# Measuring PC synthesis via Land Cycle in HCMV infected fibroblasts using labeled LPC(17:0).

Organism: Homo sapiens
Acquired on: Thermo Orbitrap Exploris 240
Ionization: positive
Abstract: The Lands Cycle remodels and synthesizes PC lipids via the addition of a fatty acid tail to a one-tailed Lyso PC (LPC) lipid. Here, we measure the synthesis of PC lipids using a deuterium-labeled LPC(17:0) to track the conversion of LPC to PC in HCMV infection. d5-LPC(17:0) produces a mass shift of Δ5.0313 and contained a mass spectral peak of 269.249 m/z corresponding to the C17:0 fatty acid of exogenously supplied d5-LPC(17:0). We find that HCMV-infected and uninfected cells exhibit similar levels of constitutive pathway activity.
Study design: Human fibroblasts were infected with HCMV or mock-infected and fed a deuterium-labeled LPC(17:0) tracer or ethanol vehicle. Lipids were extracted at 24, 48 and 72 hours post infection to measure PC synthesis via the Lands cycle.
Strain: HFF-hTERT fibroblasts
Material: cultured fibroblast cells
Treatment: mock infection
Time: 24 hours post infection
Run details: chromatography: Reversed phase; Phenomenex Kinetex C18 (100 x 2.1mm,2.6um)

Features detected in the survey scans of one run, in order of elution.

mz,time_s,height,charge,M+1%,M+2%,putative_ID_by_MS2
442.337,110,1.9e6,1,24,-,
451.230,111,9.5e5,1,24,6,
327.141,113,4.2e6,1,14,-,
429.118,117,1.4e6,-,-,-,
500.379,123,2.9e6,-,-,-,C24H50O9 [M+NH4]+
268.126,125,1.3e6,-,-,-,
501.383,125,8.5e5,1,23,-,
440.281,125,5.9e6,1,27,-,
414.285,125,4.9e6,-,-,-,
419.240,126,1.5e7,1,23,4,
267.123,126,7.8e6,-,-,-,C14H19O5+
341.196,126,5.6e6,1,22,3,
445.236,126,4.0e6,1,25,-,
285.133,126,3.4e6,-,-,-,C14H21O6+
323.185,126,2.1e6,-,-,-,C18H27O5+
558.421,126,2.0e6,-,-,-,
439.285,126,1.6e6,-,-,-,
498.379,126,1.1e6,-,-,-,
397.259,127,2.9e6,1,24,-,
415.288,127,1.3e6,1,15,-,
444.240,127,1.1e6,-,-,-,
616.463,136,1.1e6,1,35,-,C30H66NO11+
209.190,141,2.2e6,1,15,-,C14H25O+
249.182,141,1.3e6,1,16,-,
307.248,142,1.0e6,1,21,-,
594.161,145,2.0e6,1,31,-,
273.091,157,8.2e5,1,24,-,
502.293,253,1.1e6,-,-,-,
526.293,253,8.7e5,1,28,7,LPE 22:6; C27H44NO7P [M+H]+
315.174,268,2.4e6,1,28,4,
273.091,271,1.4e6,-,-,-,
496.340,278,3.3e6,1,27,-,LPC 16:0; C24H50NO7P [M+H]+
522.355,279,3.5e6,1,27,5,LPC 18:1; C26H52NO7P [M+H]+
480.308,280,9.0e5,-,-,-,LPE 18:1; C23H46NO7P [M+H]+
269.099,281,1.6e6,1,19,5,
515.386,294,5.0e7,1,27,5,
510.355,294,4.8e6,1,28,5,
514.380,294,2.1e6,-,-,-,
468.308,294,8.5e5,-,-,-,LPE 17:0; C22H46NO7P [M+H]+
537.369,295,3.1e6,1,27,9,
650.439,297,2.8e6,1,34,9,
674.463,303,2.1e6,1,39,88,
305.247,303,9.0e5,1,26,-,
256.263,305,5.8e7,1,17,1,
278.245,305,1.8e6,1,17,-,
511.520,306,1.5e6,1,33,9,
482.324,309,1.2e6,1,29,4,
524.371,309,3.4e6,-,-,-,LPC 18:0; C26H54NO7P [M+H]+
530.441,309,1.7e6,1,32,6,
669.486,309,1.3e6,1,41,8,
525.374,311,9.7e5,-,-,-,
353.266,312,4.2e6,1,21,3,
331.284,312,1.6e6,1,25,3,
369.300,312,8.8e5,-,-,-,C22H41O4+
313.274,312,3.1e6,1,21,2,
282.279,314,6.4e6,1,18,-,
379.282,320,1.4e6,1,25,3,
357.300,320,1.0e6,1,23,3,
413.324,322,1.1e6,1,22,3,
339.287,333,1.6e6,1,20,3,
284.295,336,5.9e7,1,19,2,
567.582,336,1.2e6,1,52,-,
306.277,336,1.7e6,1,17,-,
407.294,339,2.0e6,1,22,-,
365.303,339,1.5e6,1,23,-,
267.268,339,9.2e5,1,23,-,C18H35O+
381.298,340,2.3e7,1,23,3,
341.305,340,2.2e7,1,23,3,C21H41O3+
359.316,340,1.8e7,1,24,3,
739.606,340,4.3e6,1,49,11,
402.338,340,2.9e6,1,26,3,
376.342,340,2.3e6,1,22,4,
742.637,340,1.7e6,1,49,13,
285.279,340,1.3e6,1,18,-,
401.342,340,9.8e5,-,-,-,
747.592,340,9.1e5,1,51,12,
765.602,340,9.1e5,1,44,13,
826.730,341,1.6e6,1,54,16,
460.436,341,1.1e6,1,34,-,
310.310,342,9.9e5,1,21,-,
353.303,346,2.0e6,1,21,2,
331.321,346,8.9e5,1,23,-,
401.341,348,6.5e6,1,30,4,
423.323,348,1.5e6,1,28,4,
492.405,355,2.1e7,1,33,6,
478.389,355,4.5e6,1,34,5,
450.358,355,2.5e6,1,26,5,
798.588,355,1.6e6,1,55,12,
464.373,355,1.0e6,1,26,-,
391.284,356,4.6e7,1,26,4,
413.266,356,1.0e7,1,26,4,
279.159,356,2.9e6,1,17,2,
803.543,356,2.8e6,1,55,16,
371.316,357,1.2e7,1,24,4,
472.436,357,2.9e6,1,30,5,
259.190,358,9.1e5,1,12,-,
393.298,358,8.3e5,1,33,-,
1153.720,360,2.3e6,1,67,25,
1175.702,360,1.3e6,1,67,28,
312.326,361,2.2e6,1,19,3,
540.426,361,1.1e6,1,31,7,C31H58NO6+
338.342,365,2.9e7,1,24,3,C22H44NO+
360.324,365,2.7e6,1,25,3,
675.676,365,1.2e6,1,47,13,
321.315,365,8.9e5,1,25,-,C22H41O+
439.462,366,1.5e6,1,31,5,
558.473,368,8.5e6,1,34,7,
642.567,368,5.5e6,1,42,9,
397.331,368,4.5e6,1,26,4,
563.428,368,2.7e6,1,38,7,
369.300,368,1.8e6,1,27,3,
628.551,368,9.8e5,-,-,-,
776.580,368,9.7e5,1,46,17,
371.101,372,1.1e6,1,24,16,
520.436,373,1.1e6,1,35,-,
419.316,375,1.7e6,1,28,4,
762.624,382,1.4e6,1,53,15,
675.544,383,3.9e6,1,42,10,
1024.678,383,3.0e6,1,60,21,
1046.660,383,2.1e6,1,56,19,
690.507,385,1.0e6,1,40,10,
340.357,387,2.0e6,1,24,-,C22H46NO+
902.575,387,9.9e5,1,54,-,PI 38:5; C47H81O13P [M+NH4]+
678.507,389,4.8e6,1,39,10,
797.530,390,1.2e6,1,48,12,
792.575,390,1.1e6,1,43,13,
701.559,391,3.5e6,1,46,-,SM 34:2;O2; C39H77N2O6P [M+H]+
677.559,394,2.5e6,1,42,10,
862.625,394,1.6e6,1,58,27,Hex2Cer 34:1;O2; C46H87NO13 [M+H]+
884.607,394,1.1e6,1,47,13,
689.559,394,4.0e6,1,42,-,
890.575,394,3.1e6,1,54,18,
716.523,394,2.0e6,1,42,-,C39H74NO8P [M+H]+
895.531,394,1.7e6,1,51,-,C46H81O13P [M+Na]+
728.523,394,1.5e6,1,48,-,
613.519,394,1.2e6,1,36,-,C40H69O4+
873.549,394,1.0e6,1,46,17,
719.570,395,1.5e6,1,40,-,
1038.693,395,1.1e6,1,63,19,
704.522,397,1.5e7,1,44,11,C38H75NO8P+
878.575,397,2.3e6,1,50,-,C45H85NO13P+
854.575,397,2.3e6,1,52,15,
859.531,397,2.0e6,1,50,-,C43H81O13P [M+Na]+
429.373,397,1.9e6,1,30,6,C29H49O2+
577.519,397,1.8e6,1,44,12,C37H69O4+
883.531,397,1.5e6,1,54,-,C45H81O13P [M+Na]+
601.519,397,1.1e6,1,40,9,
837.549,397,1.1e6,1,56,16,
709.554,399,1.3e6,1,47,7,
692.523,402,5.8e6,1,46,11,
698.557,402,8.7e5,1,24,-,
880.591,402,2.6e6,1,50,18,
885.546,402,1.7e6,1,49,-,C45H83O13P [M+Na]+
603.535,402,1.3e6,-,-,-,C39H71O4+
462.146,403,5.2e7,1,38,23,
429.089,403,3.8e7,1,34,21,
445.120,403,2.2e7,1,35,22,
359.029,403,1.5e7,1,27,17,
341.018,403,4.2e6,-,-,-,
373.044,403,2.4e6,1,27,18,
401.075,403,1.4e6,1,27,17,
466.140,403,1.2e6,1,23,-,
342.017,403,9.6e5,-,-,-,
357.013,404,1.2e6,1,38,-,
715.575,404,2.1e6,1,48,-,SM 35:2;O2; C40H79N2O6P [M+H]+
697.554,404,1.8e6,-,-,-,
1040.709,404,1.1e6,1,78,27,
863.565,404,9.5e5,-,-,-,C45H83O13P [M+H]+
1062.691,404,8.6e5,1,60,24,
730.538,405,2.1e7,1,44,-,
764.640,405,3.1e6,1,51,15,
531.408,405,2.3e6,1,31,-,C30H59O5S+
754.539,405,1.1e6,1,56,-,
537.535,405,1.0e6,1,55,-,C34H69N2O2+
632.528,405,8.9e5,1,45,-,
736.572,405,8.4e5,-,-,-,
904.591,406,4.8e6,1,54,-,
909.546,406,2.4e6,1,54,-,
627.534,406,1.5e6,1,42,-,
887.564,406,1.4e6,1,51,-,
743.542,407,1.4e6,-,-,-,
691.575,407,1.2e6,-,-,-,
725.556,408,1.1e7,1,46,11,
600.520,408,9.6e5,1,34,-,
703.575,409,1.8e8,1,44,11,
742.538,409,3.0e6,-,-,-,
722.553,409,2.0e6,-,-,-,
682.561,409,1.1e6,1,25,-,C40H76NO7+
729.570,409,1.1e6,-,-,-,
718.538,409,3.5e7,1,44,11,
723.570,409,6.4e6,-,-,-,
369.300,409,4.1e6,-,-,-,C22H41O4+
700.572,409,3.0e6,1,42,-,HexCer 34:1;O2; C40H77NO8 [M+H]+
616.540,409,1.2e6,-,-,-,
892.591,410,4.1e6,1,49,-,C46H87NO13P+
591.534,410,2.4e6,1,41,8,C38H71O4+
851.564,410,1.7e6,1,54,21,C44H83O13P [M+H]+
875.564,410,1.5e6,1,49,14,
868.591,411,3.7e6,1,51,14,C44H87NO13P+
873.546,411,2.0e6,1,59,-,
